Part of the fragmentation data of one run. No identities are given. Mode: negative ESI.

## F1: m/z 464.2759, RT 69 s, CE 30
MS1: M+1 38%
m/z,Relative intensity
267.2317,100
464.2755,9

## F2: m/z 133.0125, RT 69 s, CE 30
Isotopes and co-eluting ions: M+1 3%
m/z,Relative intensity
71.0122,45
72.9913,8
115.0019,100
133.0126,27

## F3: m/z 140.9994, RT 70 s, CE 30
m/z,Relative intensity
87.8463,100
102.8522,85

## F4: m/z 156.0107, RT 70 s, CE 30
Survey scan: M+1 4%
m/z,Relative intensity
78.9716,2
92.0489,45
156.0108,100

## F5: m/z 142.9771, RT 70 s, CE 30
m/z,Relative intensity
111.7344,27
142.9774,100

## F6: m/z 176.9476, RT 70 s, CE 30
m/z,Relative intensity
94.9787,14
156.9413,100
158.9368,9
176.9474,18

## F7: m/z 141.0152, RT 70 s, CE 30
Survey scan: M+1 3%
m/z,Relative intensity
70.2820,91
85.6599,92
104.6439,98
105.0624,94
137.9669,100

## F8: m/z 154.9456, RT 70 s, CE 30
m/z,Relative intensity
72.9911,1
92.0486,1
154.9456,100

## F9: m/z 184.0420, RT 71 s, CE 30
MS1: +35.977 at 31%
m/z,Relative intensity
76.9684,3
120.0450,2
144.1572,2
166.0320,12
182.0249,2
184.0418,100

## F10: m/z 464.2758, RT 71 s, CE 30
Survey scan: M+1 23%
m/z,Relative intensity
267.2317,100
464.2789,8

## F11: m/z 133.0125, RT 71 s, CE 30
m/z,Relative intensity
71.0122,50
72.9915,8
113.0430,3
115.0020,100
133.0124,26

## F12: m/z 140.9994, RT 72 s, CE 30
m/z,Relative intensity
96.9521,100
100.5195,93
107.3837,87
129.9920,90
132.9030,100

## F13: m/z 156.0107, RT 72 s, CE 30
m/z,Relative intensity
79.9793,3
92.0489,46
156.0108,100

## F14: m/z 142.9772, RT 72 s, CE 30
m/z,Relative intensity
71.6950,40
74.4312,42
80.3734,39
91.4949,43
142.9773,100

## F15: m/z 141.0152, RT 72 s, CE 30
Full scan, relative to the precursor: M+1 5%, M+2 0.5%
m/z,Relative intensity
117.8758,100
131.8321,82
139.3212,99

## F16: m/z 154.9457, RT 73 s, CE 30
m/z,Relative intensity
72.9915,1
154.9456,100

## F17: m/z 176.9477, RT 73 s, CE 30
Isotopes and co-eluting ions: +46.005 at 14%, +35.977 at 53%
m/z,Relative intensity
94.9789,14
156.9413,100
158.9365,9
176.9480,18

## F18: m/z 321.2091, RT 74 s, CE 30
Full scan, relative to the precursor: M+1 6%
m/z,Relative intensity
72.0434,1
96.9583,25
105.9455,1
321.2089,100

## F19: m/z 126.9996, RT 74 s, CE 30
m/z,Relative intensity
70.6555,100
77.1999,89
120.2017,81
121.9253,96

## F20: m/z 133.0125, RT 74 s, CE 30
m/z,Relative intensity
71.0122,48
72.9914,16
89.0228,6
115.0020,100
133.0124,30

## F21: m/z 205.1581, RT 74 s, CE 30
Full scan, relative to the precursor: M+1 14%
m/z,Relative intensity
80.9162,2
160.9332,7
205.1583,100

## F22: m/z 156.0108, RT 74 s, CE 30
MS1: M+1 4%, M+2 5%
m/z,Relative intensity
78.9719,2
79.9795,5
92.0489,48
156.0108,100

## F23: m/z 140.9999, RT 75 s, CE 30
m/z,Relative intensity
141.0189,100

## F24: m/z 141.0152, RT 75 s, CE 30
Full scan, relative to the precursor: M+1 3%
m/z,Relative intensity
88.7854,78
116.8597,94
141.0181,100

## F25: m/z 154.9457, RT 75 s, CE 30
m/z,Relative intensity
72.9914,1
154.9457,100

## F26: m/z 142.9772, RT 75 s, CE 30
m/z,Relative intensity
138.0632,56
142.9771,100

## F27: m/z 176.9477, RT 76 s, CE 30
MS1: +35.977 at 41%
m/z,Relative intensity
94.9788,12
156.9414,100
158.9370,10
176.9471,16

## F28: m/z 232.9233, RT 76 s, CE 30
m/z,Relative intensity
154.9458,14
172.9564,12
214.9126,71
232.9233,100

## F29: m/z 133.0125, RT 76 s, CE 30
m/z,Relative intensity
71.0122,47
72.9916,6
115.0019,100
126.0268,4
133.0127,22

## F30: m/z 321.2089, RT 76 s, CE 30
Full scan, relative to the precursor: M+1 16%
m/z,Relative intensity
96.9584,27
321.2089,100

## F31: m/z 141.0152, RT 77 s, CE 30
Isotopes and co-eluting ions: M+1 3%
m/z,Relative intensity
88.3048,87
93.5345,94
98.8059,92
117.0009,93
130.0953,100

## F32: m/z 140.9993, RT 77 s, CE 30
m/z,Relative intensity
140.2484,64
141.0182,100

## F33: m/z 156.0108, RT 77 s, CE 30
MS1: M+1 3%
m/z,Relative intensity
78.9718,2
79.9794,3
92.0489,49
156.0108,100

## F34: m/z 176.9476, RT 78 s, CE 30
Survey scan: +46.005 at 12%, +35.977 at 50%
m/z,Relative intensity
94.9790,13
156.9413,100
158.9370,8
176.9472,17

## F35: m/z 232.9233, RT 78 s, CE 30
m/z,Relative intensity
154.9455,12
172.9562,11
214.9126,71
232.9233,100

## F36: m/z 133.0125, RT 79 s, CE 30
m/z,Relative intensity
71.0121,45
72.9913,8
83.9999,3
89.0226,5
115.0019,100
133.0125,22

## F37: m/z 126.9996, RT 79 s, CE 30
m/z,Relative intensity
112.5438,100

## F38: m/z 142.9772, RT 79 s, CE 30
m/z,Relative intensity
142.9769,47
143.0235,100
143.0349,43
143.1066,25

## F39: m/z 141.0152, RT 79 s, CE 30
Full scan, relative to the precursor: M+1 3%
m/z,Relative intensity
72.0713,81
77.0863,94
80.0454,100
91.0761,66
92.0679,84
111.8593,92
118.0389,90
125.9593,95
134.0541,85
134.9825,99
139.0132,86

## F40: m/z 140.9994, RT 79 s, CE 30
m/z,Relative intensity
80.7275,95
98.0947,100
119.2817,83

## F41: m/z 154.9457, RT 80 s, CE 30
m/z,Relative intensity
72.9914,1
75.8729,1
154.9456,100

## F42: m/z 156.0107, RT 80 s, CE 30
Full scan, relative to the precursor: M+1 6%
m/z,Relative intensity
78.9719,2
79.9797,3
92.0489,43
156.0108,100

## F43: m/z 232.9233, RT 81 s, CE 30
m/z,Relative intensity
154.9456,11
172.9561,10
214.9126,67
232.9234,100

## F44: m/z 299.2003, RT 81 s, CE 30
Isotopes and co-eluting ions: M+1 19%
m/z,Relative intensity
174.9903,1
185.0443,1
203.2340,1
217.0005,4
284.8573,1
299.2002,100

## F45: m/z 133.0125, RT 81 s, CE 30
m/z,Relative intensity
71.0122,50
72.9915,9
89.0228,5
103.0111,5
115.0019,100
133.0130,27

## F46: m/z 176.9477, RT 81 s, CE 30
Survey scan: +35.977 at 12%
m/z,Relative intensity
94.9789,16
156.9413,100
158.9369,9
176.9478,22

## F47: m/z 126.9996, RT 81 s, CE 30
m/z,Relative intensity
85.0764,89
89.4699,100
93.1325,93

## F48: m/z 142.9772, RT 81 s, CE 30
m/z,Relative intensity
98.8723,43
112.0153,41
135.8788,45
142.9771,100

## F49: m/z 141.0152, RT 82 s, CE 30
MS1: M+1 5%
m/z,Relative intensity
78.7335,58
94.9561,58
100.7568,59
128.3293,63
141.0191,100

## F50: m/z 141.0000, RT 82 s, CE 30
m/z,Relative intensity
87.7340,89
129.9135,100
136.1558,97

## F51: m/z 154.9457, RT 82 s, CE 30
m/z,Relative intensity
72.9916,1
154.9457,100

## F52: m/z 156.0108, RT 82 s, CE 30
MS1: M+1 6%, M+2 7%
m/z,Relative intensity
78.9718,2
79.9793,4
92.0489,46
156.0108,100

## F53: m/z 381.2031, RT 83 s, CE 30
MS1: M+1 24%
m/z,Relative intensity
299.2000,100
381.2029,21

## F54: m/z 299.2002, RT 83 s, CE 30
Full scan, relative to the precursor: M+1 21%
m/z,Relative intensity
299.1200,1
299.1387,1
299.2000,100
299.2822,1
299.3024,1

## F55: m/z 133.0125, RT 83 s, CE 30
m/z,Relative intensity
71.0123,48
72.9915,9
89.0224,6
115.0018,100
133.0130,25

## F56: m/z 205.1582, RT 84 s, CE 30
m/z,Relative intensity
154.8144,1
160.9333,4
169.0916,1
202.8254,2
205.1583,100

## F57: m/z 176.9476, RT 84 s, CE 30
m/z,Relative intensity
94.9791,13
156.9414,100
158.9375,10
176.9472,20

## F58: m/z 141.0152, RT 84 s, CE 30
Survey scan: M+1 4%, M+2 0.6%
m/z,Relative intensity
78.8520,84
83.7959,100

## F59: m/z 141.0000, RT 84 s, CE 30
m/z,Relative intensity
123.7562,100

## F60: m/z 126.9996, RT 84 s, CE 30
m/z,Relative intensity
71.0341,94
86.9619,91
107.1462,100

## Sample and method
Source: Homo sapiens
Instrument: Thermo Q Exactive Plus Orbitrap
Run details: method: CSH, negative mode; material: jejunum lumen supernatant; time: time point 1; factor: Time point 1
Dataset: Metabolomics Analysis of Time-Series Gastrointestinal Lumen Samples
